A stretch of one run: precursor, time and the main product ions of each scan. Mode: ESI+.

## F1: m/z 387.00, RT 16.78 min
# MAJOR (40-100%)
81.070; 95.085; 109.101; 119.085; 145.103; 157.101; 157.102; 159.116; 175.110; 266.999; 267.001; 383.330; 383.334; 383.336

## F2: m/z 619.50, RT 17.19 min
# MAJOR (40-100%)
593.156; 594.158; 595.151; 595.161; 595.168; 595.176; 596.149; 596.174; 597.159; 597.169; 598.167; 599.168

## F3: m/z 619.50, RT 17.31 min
# MAJOR (40-100%)
595.167; 595.172; 595.177; 596.169; 596.174; 596.179; 597.166; 597.171; 597.181; 597.191; 598.169; 599.170; 599.177; 599.187

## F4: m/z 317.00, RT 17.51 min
# MAJOR (40-100%)
75.026; 98.983
# MODERATE (10-40%)
59.032
# MINOR (0-10%)
57.069; 67.054; 71.085; 73.048; 81.069; 99.062; 152.064; 174.990; 215.024

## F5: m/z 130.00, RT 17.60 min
# MAJOR (40-100%)
56.942; 65.038
# MODERATE (10-40%)
51.022; 54.946; 55.935; 57.935; 58.942; 59.031; 66.041; 72.936; 77.038; 91.054; 93.032; 121.029

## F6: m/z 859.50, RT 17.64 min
# MAJOR (40-100%)
441.289; 441.298; 441.302; 455.313
# MODERATE (10-40%)
184.073; 419.315; 441.309; 442.297; 442.302; 442.308; 455.317; 455.322
# MINOR (0-10%)
155.071; 845.465

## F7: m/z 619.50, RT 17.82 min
# MAJOR (40-100%)
283.261; 283.266; 583.432; 583.437
# MODERATE (10-40%)
284.267; 583.427; 583.449; 584.430; 584.435; 584.440; 607.426; 610.566; 610.571; 610.582

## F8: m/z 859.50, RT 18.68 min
# MAJOR (40-100%)
184.073
# MODERATE (10-40%)
826.512; 826.524; 826.530; 826.536; 826.542; 826.553; 826.562; 827.542; 828.541; 828.547; 828.558; 829.557
# MINOR (0-10%)
833.612

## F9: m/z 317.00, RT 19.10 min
# MAJOR (40-100%)
59.031; 98.984
# MODERATE (10-40%)
73.046; 75.026
# MINOR (0-10%)
55.054; 57.069; 69.069; 99.063; 174.993

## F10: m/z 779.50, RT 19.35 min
# MAJOR (40-100%)
184.073
# MODERATE (10-40%)
124.077; 184.079; 244.035; 547.466; 547.476; 549.493; 575.503; 762.455
# MINOR (0-10%)
185.081; 195.002; 535.471; 547.471

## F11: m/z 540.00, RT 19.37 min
# MAJOR (40-100%)
57.069; 69.071; 81.070; 83.086; 95.085; 109.101; 121.101; 521.448; 521.453; 521.455; 521.467; 523.466; 523.470; 523.475

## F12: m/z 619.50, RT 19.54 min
# MAJOR (40-100%)
119.034; 133.049; 311.303; 311.309; 311.310; 311.312; 311.318; 587.228; 603.524; 603.532; 603.534
# MODERATE (10-40%)
97.100; 589.208; 603.527

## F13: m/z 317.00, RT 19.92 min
# MAJOR (40-100%)
59.030; 98.984
# MODERATE (10-40%)
57.069; 73.047; 99.062
# MINOR (0-10%)
75.026; 83.085; 87.064; 127.094; 174.991; 176.988

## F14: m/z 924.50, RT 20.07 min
# MAJOR (40-100%)
595.168; 654.183; 655.185; 655.190; 656.178; 656.186; 656.196; 657.177; 657.182; 657.195; 658.187
# MODERATE (10-40%)
595.173; 655.201; 658.182

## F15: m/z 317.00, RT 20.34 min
# MAJOR (40-100%)
59.031; 98.985
# MODERATE (10-40%)
73.047; 75.026; 99.063
# MINOR (0-10%)
60.032; 69.069; 74.050; 87.062; 97.100; 127.093; 174.991; 174.994; 311.314

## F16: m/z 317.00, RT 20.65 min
# MAJOR (40-100%)
59.031; 98.985
# MODERATE (10-40%)
73.048; 75.026; 99.062
# MINOR (0-10%)
60.030; 87.062; 111.116; 129.108; 152.060; 164.872; 174.990; 174.992; 176.988

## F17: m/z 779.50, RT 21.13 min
# MAJOR (40-100%)
95.087; 535.258; 535.267; 536.307; 775.548

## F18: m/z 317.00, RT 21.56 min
# MAJOR (40-100%)
98.984
# MODERATE (10-40%)
59.031
# MINOR (0-10%)
73.047; 75.024; 135.003; 146.912; 153.070; 164.875; 174.993; 215.027

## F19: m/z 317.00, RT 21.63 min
# MAJOR (40-100%)
98.984
# MODERATE (10-40%)
59.032; 73.047; 75.026; 164.874
# MINOR (0-10%)
57.069; 69.070; 99.063; 153.069; 174.991; 174.995; 176.988; 178.887; 228.093

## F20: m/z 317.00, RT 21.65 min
# MAJOR (40-100%)
98.984
# MODERATE (10-40%)
57.070; 59.031; 75.025; 164.872; 174.994; 176.988
# MINOR (0-10%)
73.049; 152.062; 178.888; 215.021; 251.046; 266.999; 311.310

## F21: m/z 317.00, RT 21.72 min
# MAJOR (40-100%)
98.984
# MODERATE (10-40%)
59.030; 75.026; 174.991
# MINOR (0-10%)
73.048; 113.079; 146.913; 153.071; 164.871; 164.874; 166.987; 176.988; 215.026; 226.911

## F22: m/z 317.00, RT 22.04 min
# MAJOR (40-100%)
98.984
# MODERATE (10-40%)
73.047; 174.991
# MINOR (0-10%)
59.032; 75.027; 164.872; 174.994; 176.988; 178.891

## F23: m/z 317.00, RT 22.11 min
# MAJOR (40-100%)
98.984
# MODERATE (10-40%)
59.031; 75.027; 174.991
# MINOR (0-10%)
152.063; 164.872; 164.875; 174.998; 176.987; 178.888; 215.022; 215.027; 253.019; 267.037

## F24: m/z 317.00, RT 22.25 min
# MAJOR (40-100%)
98.984
# MODERATE (10-40%)
59.031; 73.046; 174.992
# MINOR (0-10%)
57.070; 75.026; 152.059; 152.062; 164.874; 215.023; 215.027

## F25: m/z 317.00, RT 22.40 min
# MAJOR (40-100%)
98.983
# MODERATE (10-40%)
59.032; 73.046; 75.027; 164.873
# MINOR (0-10%)
57.069; 95.084; 164.871; 174.990; 174.994; 178.888; 228.091

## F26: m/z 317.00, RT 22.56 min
# MAJOR (40-100%)
98.983; 98.985
# MODERATE (10-40%)
59.031; 98.981; 98.987; 98.990
# MINOR (0-10%)
59.032; 73.046; 73.048; 75.026; 75.028; 164.871; 174.995; 176.992

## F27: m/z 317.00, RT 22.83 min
# MAJOR (40-100%)
98.982; 98.984; 98.986
# MODERATE (10-40%)
59.031; 75.025; 75.027; 75.029; 98.988; 174.991; 174.994
# MINOR (0-10%)
73.047; 164.872; 164.873; 164.875

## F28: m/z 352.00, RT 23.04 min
# MAJOR (40-100%)
59.031; 73.047
# MODERATE (10-40%)
87.061; 99.062; 99.066; 127.093; 311.304; 311.312; 311.315; 312.312; 329.319
# MINOR (0-10%)
57.069; 101.078; 129.107

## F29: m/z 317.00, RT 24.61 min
# MAJOR (40-100%)
98.984; 98.986
# MODERATE (10-40%)
59.031; 59.032; 73.047; 98.982
# MINOR (0-10%)
59.034; 59.043; 73.048; 77.038; 77.040; 80.974; 99.062; 152.063

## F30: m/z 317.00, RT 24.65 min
# MAJOR (40-100%)
98.985
# MODERATE (10-40%)
59.031; 174.991; 174.994; 176.989
# MINOR (0-10%)
73.047; 113.078; 127.093; 152.061; 215.027; 233.035; 253.001; 281.051

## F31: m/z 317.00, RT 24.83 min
# MAJOR (40-100%)
98.984
# MODERATE (10-40%)
59.032; 98.982; 98.986
# MINOR (0-10%)
59.034; 73.047; 73.049; 164.871; 174.991; 174.993; 174.994; 233.035; 233.037

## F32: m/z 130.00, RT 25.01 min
# MAJOR (40-100%)
55.934; 56.942; 72.937
# MODERATE (10-40%)
51.022; 55.937; 58.064; 65.039; 71.929; 77.038; 78.983; 84.959; 89.939; 91.054
# MINOR (0-10%)
60.985

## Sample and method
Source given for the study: Water
Preparation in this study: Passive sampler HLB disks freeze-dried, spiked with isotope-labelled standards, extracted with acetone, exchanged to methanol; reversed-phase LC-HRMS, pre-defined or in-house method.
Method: in-house method, reversed-phase LC-HRMS
Material: river water passive sampler extract
